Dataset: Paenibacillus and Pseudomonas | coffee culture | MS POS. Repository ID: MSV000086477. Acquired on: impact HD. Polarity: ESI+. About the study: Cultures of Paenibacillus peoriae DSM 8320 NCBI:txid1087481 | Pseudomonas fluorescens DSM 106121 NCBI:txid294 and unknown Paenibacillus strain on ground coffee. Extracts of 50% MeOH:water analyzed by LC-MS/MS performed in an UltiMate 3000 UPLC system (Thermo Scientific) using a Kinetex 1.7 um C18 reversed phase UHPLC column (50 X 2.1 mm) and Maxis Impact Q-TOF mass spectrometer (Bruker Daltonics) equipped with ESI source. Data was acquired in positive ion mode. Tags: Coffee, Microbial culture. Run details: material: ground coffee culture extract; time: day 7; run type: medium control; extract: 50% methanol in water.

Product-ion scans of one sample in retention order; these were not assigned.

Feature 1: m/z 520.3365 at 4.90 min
strong (>30%): 184.0441
medium (5-30%): 104.0635 124.9607 185.0470 520.3374
weak (<5%): 86.0487 105.0670 146.9463 258.0898 313.2589 337.2602 459.2426 502.3260

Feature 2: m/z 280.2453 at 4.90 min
strong (>30%): 81.0213 83.0378 91.0076 93.0234 95.0404 105.0262 107.0428 109.0592 119.0448 121.0613 133.0626 147.0816
medium (5-30%): 104.0634 123.0777

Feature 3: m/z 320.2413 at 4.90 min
strong (>30%): 209.1385
medium (5-30%): 194.1147 210.1433 318.2263 320.2405
weak (<5%): 81.0201 84.0326 167.0805 184.0431 240.0765 248.0872 250.0678 277.2119 318.1017

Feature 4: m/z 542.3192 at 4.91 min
strong (>30%): 483.2430
medium (5-30%): 86.0492 104.0630 146.9467 337.2594 484.2471 542.3184
weak (<5%): 195.0591 320.2415 338.2635 359.2425 439.2136 485.2477 539.2554

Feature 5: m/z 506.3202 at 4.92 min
strong (>30%): 72.0301 195.0600 318.2250 337.2600 338.2625
medium (5-30%): 160.0412 184.0440 210.0837 319.2266 320.2392 503.2437 503.3359 504.2329 504.2942

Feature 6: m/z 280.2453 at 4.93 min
strong (>30%): 81.0205 95.0396 105.0265 109.0586 119.0446
medium (5-30%): 67.0024 69.0188 79.0050 83.0370 91.0083 93.0240 107.0421 133.0635 147.0825

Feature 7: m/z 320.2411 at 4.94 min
strong (>30%): 318.2261 320.2406
medium (5-30%): 95.0410 208.1411 209.1372
weak (<5%): 112.0431 133.0645 149.0995 184.0429 210.1422 241.0670 255.1882 276.1421 318.0943

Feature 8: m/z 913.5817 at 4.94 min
strong (>30%): 913.5827
medium (5-30%): 320.1461 366.2643 479.3536
weak (<5%): 182.0894 253.1712 295.1848 367.2671 480.3567 592.4446 593.4437 800.4958 801.4991 911.5650

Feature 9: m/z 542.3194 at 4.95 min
strong (>30%): 483.2440
medium (5-30%): 104.0634 146.9468 337.2602 484.2471 485.2484 542.3198
weak (<5%): 86.0482 195.0598 318.2254 337.1909 338.2656 439.2157 539.3220

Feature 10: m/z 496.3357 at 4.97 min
strong (>30%): 184.0440
medium (5-30%): 104.0636 124.9605 185.0475 496.3361
weak (<5%): 86.0489 258.0898 313.2583 478.3248 479.3267

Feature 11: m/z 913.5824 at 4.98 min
strong (>30%): 913.5819
medium (5-30%): 366.2641 479.3545
weak (<5%): 253.1695 320.1461 367.2662 477.3021 478.3117 480.3581 496.3343 518.3181 592.4407 800.4973 911.5689

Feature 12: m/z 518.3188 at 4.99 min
strong (>30%): 104.0637 184.0439 459.2421
medium (5-30%): 86.0488 146.9465 313.2590 460.2464 518.3189
weak (<5%): 105.0669 124.9614 185.0479 314.2618 461.2483 502.3251

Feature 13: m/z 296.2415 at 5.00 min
strong (>30%): 81.0210 93.0237 95.0396 109.0588 121.0612 135.0792 141.0907 153.0931 169.1273 183.1084
medium (5-30%): 107.0422 123.0770 251.2159 279.2123

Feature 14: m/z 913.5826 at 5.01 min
strong (>30%): 913.5822
weak (<5%): 182.0876 184.0446 253.1716 295.1841 320.1453 366.2630 478.3105 479.3522 496.3338 577.3793 800.4941 801.4963 911.5642

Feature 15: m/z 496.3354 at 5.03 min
strong (>30%): 184.0439
medium (5-30%): 104.0635 124.9607 185.0472 496.3356
weak (<5%): 86.0487 186.0473 258.0896 313.2587 478.3230 479.3271

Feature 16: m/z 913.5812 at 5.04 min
strong (>30%): 913.5820
medium (5-30%): 496.3354
weak (<5%): 104.0625 184.0436 295.1833 320.1467 366.2627 477.3036 479.3525 497.3401 592.4429 800.4970 801.4913 911.5526

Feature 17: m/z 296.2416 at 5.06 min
strong (>30%): 79.0044 81.0206 83.0378 93.0237 95.0398 107.0429 109.0587 121.0605 135.0796 149.0978 153.0932 167.1120 183.1088 251.2166

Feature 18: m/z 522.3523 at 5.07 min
strong (>30%): 184.0440
medium (5-30%): 104.0633 185.0471 522.3522
weak (<5%): 86.0485 124.9605 258.0907 339.2766 460.2444 504.3426 505.3425 520.3359

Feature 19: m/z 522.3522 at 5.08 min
strong (>30%): 184.0439
medium (5-30%): 104.0636 124.9604 185.0473 522.3525
weak (<5%): 86.0488 105.0672 258.0897 339.2764 504.3411 505.3453

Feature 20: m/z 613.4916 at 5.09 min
strong (>30%): 318.2252
medium (5-30%): 195.0597 319.2288
weak (<5%): 320.2363

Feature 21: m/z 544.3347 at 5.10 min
strong (>30%): 485.2589
medium (5-30%): 104.0634 146.9464 339.2762 486.2628 544.3351
weak (<5%): 86.0485 105.0681 164.9597 340.2793 441.2304 461.1983 487.2642 541.3167

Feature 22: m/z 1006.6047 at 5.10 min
strong (>30%): 1006.6053
weak (<5%): 184.0433 377.1707 519.3492 522.3538 523.3493 544.3364 545.3434 570.3265 571.3282 670.4024 893.5201 894.5190 1003.6064

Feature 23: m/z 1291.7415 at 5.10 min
strong (>30%): 1291.7407
medium (5-30%): 522.3515 544.3334
weak (<5%): 104.0633 184.0457 485.2571 496.3474 523.3536 545.3401 583.3549 677.4252 759.4520 1288.7382 1289.7545

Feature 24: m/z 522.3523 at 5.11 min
strong (>30%): 184.0438
medium (5-30%): 104.0635 124.9605 185.0473 522.3533
weak (<5%): 86.0488 105.0666 186.0484 258.0893 339.2759 460.2451 504.3417

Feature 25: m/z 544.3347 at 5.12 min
strong (>30%): 485.2588
medium (5-30%): 104.0634 146.9464 339.2760 461.1976 462.2002 486.2617 544.3341
weak (<5%): 86.0495 266.1126 340.2765 441.2336 487.2665 541.3134

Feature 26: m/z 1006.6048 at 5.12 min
strong (>30%): 1006.6050
weak (<5%): 184.0435 295.1841 320.1505 377.1725 496.3323 522.3558 544.3312 571.3307 893.5191 894.5246 1003.5521 1003.5979 1004.6088

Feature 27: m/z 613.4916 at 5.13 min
strong (>30%): 195.0595 318.2251
medium (5-30%): 196.0621 319.2284
weak (<5%): 138.0302 320.2357

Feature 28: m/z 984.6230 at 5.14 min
strong (>30%): 275.1194 388.2123 487.2832 544.3337 570.3271 571.3262 669.4001 980.6169
medium (5-30%): 178.0566 377.1712 493.3719 496.3366 740.4423 981.6157

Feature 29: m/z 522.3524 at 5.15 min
strong (>30%): 184.0440
medium (5-30%): 104.0634 124.9608 185.0474 522.3533
weak (<5%): 86.0489 105.0670 258.0888 339.2745 460.2459 504.3398

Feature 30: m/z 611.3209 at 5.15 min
strong (>30%): 195.0597 318.2254
medium (5-30%): 196.0628 319.2292
weak (<5%): 138.0295 184.0436 197.0650 320.2384
